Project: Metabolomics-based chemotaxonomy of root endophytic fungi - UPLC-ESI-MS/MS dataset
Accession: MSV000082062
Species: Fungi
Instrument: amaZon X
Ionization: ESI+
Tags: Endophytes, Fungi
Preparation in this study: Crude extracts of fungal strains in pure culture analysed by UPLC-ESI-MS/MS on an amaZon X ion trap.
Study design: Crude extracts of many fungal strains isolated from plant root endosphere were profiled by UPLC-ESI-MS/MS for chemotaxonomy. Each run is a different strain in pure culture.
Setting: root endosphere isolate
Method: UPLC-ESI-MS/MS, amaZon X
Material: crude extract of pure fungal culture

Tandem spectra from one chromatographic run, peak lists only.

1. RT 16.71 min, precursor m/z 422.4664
[134.1000, 36]  [135.0961, 5]  [148.1456, 11]  [195.0949, 6]  [321.0480, 6]  [322.2066, 9]  [336.2450, 100]  [337.1943, 35]  [338.1918, 7]  [350.2540, 11]  [351.2302, 8]  [377.2517, 19]  [405.3184, 5]

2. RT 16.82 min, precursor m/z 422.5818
[134.0927, 21]  [148.0733, 10]  [195.0977, 10]  [296.2790, 4]  [321.0899, 5]  [322.2345, 15]  [336.2508, 100]  [337.2520, 29]  [350.2802, 10]  [351.2966, 8]  [377.2509, 10]

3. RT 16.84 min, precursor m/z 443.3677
[142.8995, 14]  [159.0694, 20]  [185.1288, 14]  [259.1454, 14]  [261.1006, 100]  [262.0579, 25]  [271.0485, 30]  [275.1605, 18]  [283.2607, 14]  [311.2888, 28]  [325.2591, 22]  [329.2668, 26]  [338.1967, 18]  [339.3036, 17]  [367.3036, 20]  [382.2789, 19]  [383.1978, 15]  [385.3073, 60]  [387.3228, 15]  [398.1405, 17]  [399.1233, 23]  [415.1428, 17]  [423.3059, 40]  [424.2733, 19]  [425.2516, 30]  [426.3982, 14]  [427.0657, 16]  [441.2896, 41]

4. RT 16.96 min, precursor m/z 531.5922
[195.0169, 32]  [275.1120, 24]  [289.0325, 19]  [349.1149, 100]  [350.1430, 25]  [357.2551, 20]  [359.1407, 21]  [363.0507, 21]  [369.1575, 36]  [391.1221, 21]  [411.1932, 34]  [433.1195, 25]  [444.7376, 19]  [446.1029, 26]  [451.3923, 27]  [471.2323, 26]  [473.3590, 54]  [476.4700, 27]  [482.4091, 23]  [484.3144, 45]  [485.2364, 44]  [486.1716, 32]  [487.2936, 32]  [509.7720, 23]  [511.2869, 21]  [513.3469, 46]  [515.2663, 60]  [529.3494, 60]

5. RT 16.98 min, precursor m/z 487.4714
[163.0938, 14]  [177.0508, 18]  [229.1936, 14]  [255.2095, 15]  [264.1819, 33]  [275.0982, 13]  [278.0826, 20]  [305.0874, 77]  [315.1249, 25]  [317.1302, 14]  [319.1019, 13]  [320.1295, 13]  [359.1825, 16]  [367.2632, 31]  [407.1372, 15]  [426.3575, 19]  [427.3532, 12]  [429.2978, 100]  [431.3506, 30]  [441.2442, 27]  [443.1762, 15]  [458.2814, 18]  [467.3859, 16]  [468.3570, 19]  [469.2237, 26]  [470.2373, 37]  [471.3122, 47]  [485.2818, 70]

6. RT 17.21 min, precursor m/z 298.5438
[113.0508, 10]  [209.0991, 97]  [253.0251, 61]  [254.0844, 100]  [255.2404, 36]  [270.3343, 82]  [278.6976, 45]

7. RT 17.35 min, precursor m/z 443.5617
[128.0611, 17]  [231.1455, 17]  [247.0679, 24]  [261.0828, 86]  [264.1375, 20]  [271.1111, 28]  [302.2248, 27]  [309.2404, 23]  [311.3345, 27]  [315.1838, 17]  [323.1447, 22]  [324.1400, 19]  [325.3307, 18]  [330.2012, 25]  [358.9995, 19]  [368.2717, 21]  [373.1469, 21]  [383.2613, 27]  [384.2459, 18]  [385.2756, 58]  [386.2439, 25]  [399.1726, 100]  [413.1324, 18]  [424.1792, 23]  [424.3919, 19]  [425.2451, 58]  [426.2567, 19]  [427.2439, 67]

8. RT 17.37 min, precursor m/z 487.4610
[187.1071, 20]  [199.1002, 19]  [264.1161, 62]  [278.1359, 20]  [284.2099, 27]  [305.1000, 100]  [315.1221, 23]  [324.1468, 22]  [345.1224, 28]  [367.3162, 34]  [376.0493, 22]  [405.2411, 22]  [413.1977, 24]  [426.3324, 21]  [427.3495, 27]  [429.2730, 91]  [431.1776, 21]  [441.1247, 24]  [443.2180, 26]  [444.2199, 26]  [445.1891, 21]  [453.3044, 24]  [467.2657, 57]  [468.4482, 28]  [469.2564, 58]  [470.0914, 20]  [471.2651, 65]  [485.3468, 94]

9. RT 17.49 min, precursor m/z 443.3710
[145.0108, 35]  [217.1201, 33]  [261.0961, 100]  [283.2011, 58]  [306.7506, 48]  [311.1843, 37]  [315.1559, 36]  [316.9753, 35]  [339.2270, 33]  [358.2658, 44]  [371.2946, 49]  [374.1425, 50]  [374.8151, 33]  [382.2336, 49]  [385.2876, 96]  [387.2334, 50]  [396.2711, 42]  [397.1384, 55]  [398.8052, 47]  [399.2056, 89]  [400.3649, 34]  [423.3423, 59]  [424.2518, 49]  [425.8333, 37]  [426.3712, 60]  [426.9979, 37]  [427.2772, 31]  [441.2993, 38]

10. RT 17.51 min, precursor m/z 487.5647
[215.2687, 18]  [231.0419, 21]  [264.2094, 29]  [283.1400, 21]  [285.0758, 20]  [287.1467, 30]  [291.0684, 17]  [305.0887, 89]  [315.0703, 29]  [319.1850, 22]  [320.7397, 28]  [331.2166, 24]  [344.2373, 21]  [359.0827, 24]  [367.3105, 25]  [407.2732, 31]  [426.2977, 18]  [429.3284, 100]  [430.3358, 27]  [435.3009, 19]  [439.2277, 23]  [440.9290, 37]  [467.3942, 20]  [468.2365, 50]  [469.2499, 21]  [470.1508, 33]  [471.1852, 78]  [485.3441, 49]

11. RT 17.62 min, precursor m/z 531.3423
[177.0856, 21]  [247.2719, 24]  [261.2757, 20]  [342.1884, 21]  [347.2967, 17]  [349.1575, 50]  [350.1230, 15]  [362.9877, 16]  [403.6786, 15]  [411.2876, 17]  [412.0968, 15]  [469.3547, 24]  [473.2858, 32]  [481.3018, 15]  [483.3022, 25]  [483.5687, 15]  [484.3209, 21]  [484.7664, 18]  [485.1859, 52]  [509.0820, 23]  [511.1878, 16]  [511.9897, 27]  [512.2943, 23]  [513.2828, 37]  [514.4231, 19]  [515.3011, 42]  [521.1614, 15]  [529.3268, 100]

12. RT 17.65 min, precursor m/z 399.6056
[147.1150, 12]  [199.0205, 34]  [216.9943, 18]  [224.9906, 9]  [227.0027, 8]  [285.2675, 12]  [296.0840, 18]  [296.3119, 24]  [299.0748, 100]  [301.1154, 8]  [311.3324, 56]  [317.1743, 11]  [327.3032, 14]  [340.1780, 8]  [341.1819, 25]  [355.2845, 9]  [358.1930, 13]  [362.1692, 15]  [367.8037, 8]  [370.7564, 19]  [379.6791, 13]  [380.3281, 22]  [381.1135, 11]  [382.2117, 8]  [382.4618, 15]  [383.2137, 8]  [391.0852, 18]  [395.2992, 22]

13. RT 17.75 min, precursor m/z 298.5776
[156.0517, 8]  [184.9904, 52]  [227.0215, 39]  [230.8030, 12]  [241.0846, 50]  [252.2133, 100]  [270.2402, 44]  [271.1467, 61]  [279.2234, 28]

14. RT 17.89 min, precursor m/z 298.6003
[125.0844, 13]  [144.1144, 9]  [169.0843, 30]  [173.0539, 12]  [183.0217, 13]  [189.9903, 23]  [198.8642, 11]  [236.9909, 18]  [240.3011, 14]  [241.1809, 10]  [241.9908, 59]  [254.1781, 9]  [254.9586, 11]  [256.8788, 32]  [268.9592, 12]  [273.7408, 11]  [276.1784, 28]  [279.1731, 100]  [279.9933, 23]  [280.1383, 21]  [282.2093, 62]

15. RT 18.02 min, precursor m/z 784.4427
[373.9926, 94]  [435.2044, 30]  [502.3796, 53]  [525.0663, 31]  [564.4048, 37]  [598.3736, 58]  [599.3655, 51]  [696.4141, 28]  [712.8228, 33]  [723.4508, 28]  [737.3109, 31]  [739.4686, 31]  [740.4616, 30]  [753.2733, 52]  [758.9679, 60]  [760.9467, 29]  [762.2728, 49]  [763.0850, 43]  [764.0510, 31]  [764.6037, 35]  [765.3250, 67]  [774.9622, 36]  [778.4975, 30]  [779.4193, 100]  [779.7573, 32]  [780.4869, 30]  [781.4835, 37]  [782.6311, 51]

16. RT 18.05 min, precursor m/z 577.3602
[194.9907, 7]  [239.1059, 7]  [247.1373, 15]  [256.0843, 7]  [265.2611, 24]  [313.2626, 21]  [393.1710, 13]  [395.1165, 7]  [408.7725, 8]  [447.1519, 7]  [458.9841, 7]  [466.8669, 9]  [506.2880, 7]  [521.3644, 7]  [525.6826, 9]  [534.8660, 8]  [535.3412, 11]  [536.6030, 7]  [537.4594, 9]  [555.0005, 12]  [556.8912, 13]  [557.3148, 9]  [558.1747, 7]  [558.6290, 10]  [559.3912, 26]  [560.6330, 12]  [561.3897, 9]  [575.3481, 100]

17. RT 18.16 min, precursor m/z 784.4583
[266.8968, 32]  [299.0217, 45]  [374.0521, 65]  [375.0841, 41]  [491.2094, 35]  [511.3344, 50]  [564.0223, 50]  [567.3342, 44]  [591.7723, 43]  [612.0225, 45]  [651.1786, 35]  [701.9910, 36]  [721.1167, 49]  [732.5229, 37]  [735.8608, 62]  [737.3660, 42]  [737.9099, 35]  [738.7438, 34]  [746.2807, 36]  [746.4517, 34]  [761.1993, 37]  [761.7866, 43]  [763.8871, 36]  [764.8962, 100]  [766.9285, 37]  [774.2755, 32]  [782.4018, 32]  [782.6427, 39]

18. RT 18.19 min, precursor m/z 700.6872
[601.3485, 4]  [647.6138, 5]  [664.6901, 11]  [665.5568, 7]  [682.6051, 100]  [683.5949, 56]  [684.5701, 4]

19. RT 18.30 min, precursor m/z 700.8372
[646.5148, 6]  [654.3273, 4]  [664.5917, 13]  [664.8913, 4]  [665.5987, 9]  [682.6123, 100]  [683.1304, 4]  [683.6132, 52]  [684.5998, 9]

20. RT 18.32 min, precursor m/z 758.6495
[298.9495, 30]  [421.4593, 29]  [469.9283, 33]  [491.1157, 32]  [528.0222, 28]  [551.2092, 27]  [575.2264, 75]  [624.0865, 45]  [626.9592, 27]  [639.1473, 34]  [659.3898, 32]  [672.5556, 33]  [676.5754, 42]  [678.3041, 45]  [689.8342, 28]  [698.5668, 30]  [706.1157, 42]  [711.1157, 40]  [711.4564, 34]  [713.0408, 100]  [716.4919, 62]  [717.0913, 29]  [720.3434, 40]  [726.2094, 36]  [734.4818, 82]  [735.5916, 37]  [748.2411, 49]  [756.5532, 49]

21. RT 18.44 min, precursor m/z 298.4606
[147.8631, 12]  [163.0533, 38]  [180.1762, 22]  [199.8950, 41]  [217.8668, 17]  [225.1183, 81]  [230.0213, 19]  [231.0367, 97]  [233.2100, 100]  [234.9596, 39]  [239.1153, 11]  [255.2092, 74]  [255.9865, 12]  [262.2731, 69]  [263.2093, 32]  [268.1469, 48]  [270.2706, 11]  [273.7239, 67]  [275.7405, 43]  [276.7093, 27]  [278.9911, 22]  [279.3368, 49]  [279.7917, 47]  [280.0352, 51]  [280.8368, 16]  [281.1661, 16]  [294.8681, 58]

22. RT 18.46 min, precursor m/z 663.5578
[336.1147, 13]  [495.2864, 12]  [496.3665, 5]  [543.3503, 100]  [544.3748, 19]  [549.2355, 10]  [550.2219, 7]  [551.2123, 22]  [552.2247, 9]  [575.2292, 5]  [576.2733, 4]  [583.3026, 5]  [607.3068, 38]  [608.3326, 7]  [645.1321, 8]  [647.2541, 8]  [649.9711, 5]

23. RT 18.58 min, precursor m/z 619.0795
[322.1818, 5]  [330.7400, 4]  [393.2521, 8]  [421.2495, 12]  [455.2972, 5]  [476.2388, 5]  [499.3173, 100]  [500.3019, 14]  [539.0850, 5]  [539.3324, 9]  [546.5477, 4]

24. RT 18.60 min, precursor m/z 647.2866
[279.1779, 7]  [385.2118, 7]  [443.3028, 13]  [500.2617, 7]  [516.3437, 8]  [527.2191, 16]  [528.3583, 8]  [557.2350, 24]  [558.3942, 10]  [566.2141, 19]  [567.3871, 9]  [569.6120, 10]  [575.4111, 8]  [585.2963, 12]  [599.4187, 10]  [601.3031, 14]  [601.6417, 18]  [602.2175, 8]  [603.2572, 100]  [604.1190, 18]  [604.3026, 11]  [614.8374, 8]  [617.2887, 18]  [619.4506, 14]  [629.3026, 51]  [630.3785, 21]  [631.2719, 9]  [645.3412, 10]

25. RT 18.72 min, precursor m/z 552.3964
[359.8492, 15]  [361.8651, 100]  [362.8618, 12]  [441.0602, 12]  [471.7093, 9]  [475.5746, 9]  [490.2882, 8]  [490.9445, 12]  [491.2084, 10]  [491.4081, 17]  [491.6690, 12]  [492.0094, 12]  [492.5905, 19]  [492.9443, 18]  [493.2348, 9]  [494.0520, 14]  [494.5196, 22]  [495.0181, 12]  [495.5441, 20]  [495.8507, 16]  [498.3221, 9]  [498.5447, 16]  [504.8925, 8]  [523.1320, 9]  [523.4491, 11]  [523.9031, 15]  [534.3188, 17]  [550.6962, 13]

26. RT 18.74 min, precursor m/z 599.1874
[335.8839, 39]  [494.1156, 38]  [494.7721, 35]  [505.0548, 35]  [505.6035, 35]  [514.1467, 32]  [517.6152, 35]  [519.2305, 53]  [522.6509, 34]  [532.9290, 31]  [538.6907, 39]  [538.9481, 30]  [547.9281, 32]  [551.6569, 54]  [551.9934, 57]  [552.2205, 34]  [555.3400, 54]  [557.9451, 100]  [559.4475, 73]  [562.8719, 34]  [568.2415, 42]  [568.4801, 32]  [568.6697, 33]  [569.0555, 46]  [571.1290, 36]  [576.3864, 33]  [576.6835, 31]  [581.8030, 47]

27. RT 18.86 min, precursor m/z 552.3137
[361.8636, 100]  [362.7936, 10]  [419.7107, 11]  [455.1135, 14]  [489.5916, 16]  [490.3473, 17]  [490.6709, 12]  [490.8876, 12]  [491.2131, 30]  [491.6567, 22]  [492.2115, 13]  [492.4510, 15]  [492.8820, 26]  [493.7862, 20]  [494.1712, 23]  [494.4506, 10]  [495.1445, 14]  [495.7324, 22]  [496.1623, 20]  [498.2656, 11]  [505.7513, 13]  [516.0426, 13]  [523.1162, 12]  [523.5364, 25]  [527.4945, 12]  [530.6401, 12]  [534.1691, 24]  [550.1390, 10]

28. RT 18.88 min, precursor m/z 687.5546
[330.7408, 18]  [360.8985, 17]  [361.8387, 23]  [560.8353, 21]  [573.6930, 24]  [586.8387, 21]  [587.9905, 20]  [591.1302, 18]  [595.8435, 100]  [597.4526, 21]  [600.8468, 21]  [608.3395, 25]  [611.3481, 17]  [612.3341, 44]  [613.4433, 23]  [632.5220, 21]  [633.7410, 20]  [640.9203, 23]  [641.3159, 37]  [642.2131, 27]  [658.5078, 20]  [667.1158, 22]  [667.9288, 19]  [668.4296, 33]  [670.2372, 22]  [671.3608, 18]  [672.9366, 22]  [673.3060, 18]

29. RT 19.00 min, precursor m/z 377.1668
[125.0064, 13]  [129.0524, 18]  [145.0817, 11]  [155.0900, 21]  [157.0601, 20]  [159.0258, 30]  [171.0742, 44]  [197.0346, 24]  [200.1466, 12]  [211.2076, 15]  [235.0860, 11]  [249.1147, 31]  [250.1216, 13]  [251.1169, 100]  [252.2057, 35]  [253.1425, 41]  [264.1834, 13]  [277.1781, 10]  [293.0867, 33]  [305.1141, 13]  [332.0587, 31]  [332.8807, 18]  [341.9728, 11]  [353.8479, 14]  [357.1843, 16]  [362.1356, 12]  [363.2950, 13]  [368.0216, 11]

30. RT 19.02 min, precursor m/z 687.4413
[507.8862, 41]  [595.8011, 61]  [597.2118, 48]  [597.4844, 60]  [598.4617, 34]  [606.3347, 38]  [607.0245, 32]  [607.3685, 33]  [613.2465, 39]  [614.3439, 60]  [618.4387, 40]  [625.8046, 41]  [626.3033, 32]  [627.0257, 36]  [628.6780, 44]  [628.9946, 51]  [638.5283, 35]  [641.0690, 44]  [641.4282, 39]  [642.0737, 45]  [645.1469, 39]  [645.7094, 34]  [649.4420, 53]  [663.2827, 100]  [667.9801, 59]  [668.2958, 48]  [669.1934, 42]  [670.4614, 57]

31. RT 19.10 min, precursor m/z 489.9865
[255.1319, 11]  [283.1719, 100]  [284.2081, 17]  [367.1989, 6]  [382.1773, 20]  [383.1776, 10]  [427.2788, 5]  [446.2368, 5]  [470.2413, 19]  [470.9896, 5]  [471.1526, 6]  [472.1727, 13]  [473.2095, 21]  [474.2117, 6]

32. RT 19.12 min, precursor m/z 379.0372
[131.0857, 29]  [135.0735, 17]  [145.0662, 64]  [157.1559, 34]  [159.1237, 73]  [166.9905, 29]  [169.0698, 33]  [171.0608, 35]  [177.1422, 19]  [185.1200, 41]  [197.1423, 38]  [199.1038, 40]  [213.0885, 31]  [239.1329, 51]  [252.1576, 32]  [253.1497, 100]  [254.1320, 38]  [255.1662, 22]  [265.2255, 21]  [267.1033, 17]  [281.1301, 42]  [287.0219, 21]  [293.1956, 51]  [295.1650, 34]  [307.1109, 25]  [309.0832, 37]  [310.2691, 39]  [334.1237, 90]

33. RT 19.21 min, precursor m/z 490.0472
[187.1783, 10]  [205.2405, 6]  [257.1669, 7]  [281.0844, 7]  [283.1910, 100]  [284.1829, 14]  [293.0531, 8]  [321.2718, 6]  [367.1996, 6]  [368.1778, 5]  [377.8705, 7]  [394.0876, 6]  [427.3544, 9]  [463.2423, 4]  [468.0846, 5]  [470.2773, 10]  [472.2005, 19]  [472.5096, 5]  [473.1663, 20]  [473.7047, 4]  [474.2426, 7]

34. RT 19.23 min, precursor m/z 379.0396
[109.0935, 34]  [121.0965, 46]  [133.0182, 33]  [137.0860, 48]  [157.0696, 32]  [159.1728, 48]  [163.1205, 37]  [171.1530, 83]  [185.0828, 41]  [187.0845, 41]  [197.0714, 28]  [211.0966, 39]  [237.0826, 30]  [251.1009, 53]  [252.1066, 32]  [253.0878, 85]  [255.1593, 100]  [271.0537, 31]  [273.2714, 33]  [278.0743, 33]  [283.2303, 63]  [293.1714, 75]  [309.2044, 66]  [310.1980, 27]  [333.9822, 32]  [334.2050, 65]  [337.3031, 27]  [350.1162, 44]

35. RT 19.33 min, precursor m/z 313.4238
[111.0584, 59]  [123.1475, 71]  [125.0509, 9]  [139.1783, 34]  [167.0825, 33]  [187.0835, 12]  [210.1744, 4]  [211.1467, 36]  [227.0963, 100]  [238.7574, 31]  [239.0877, 38]  [254.1737, 74]  [254.7741, 44]  [267.2559, 75]  [269.9281, 59]  [271.0843, 74]  [272.7403, 22]  [283.2717, 28]  [294.9586, 23]  [295.9541, 5]  [296.3043, 40]  [297.2717, 76]

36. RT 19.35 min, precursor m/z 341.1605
[107.1154, 29]  [109.1032, 79]  [121.0736, 27]  [127.0877, 51]  [135.1469, 50]  [137.0588, 58]  [177.0212, 38]  [181.1142, 76]  [183.1779, 22]  [189.0211, 37]  [191.1154, 55]  [226.1468, 29]  [249.2093, 23]  [260.0844, 47]  [265.2266, 49]  [266.1465, 43]  [267.1486, 66]  [282.9595, 67]  [284.9006, 68]  [285.2245, 14]  [296.8043, 27]  [298.3651, 32]  [312.8016, 16]  [317.1356, 48]  [317.3845, 17]  [321.1270, 100]  [322.0456, 64]  [323.1139, 22]
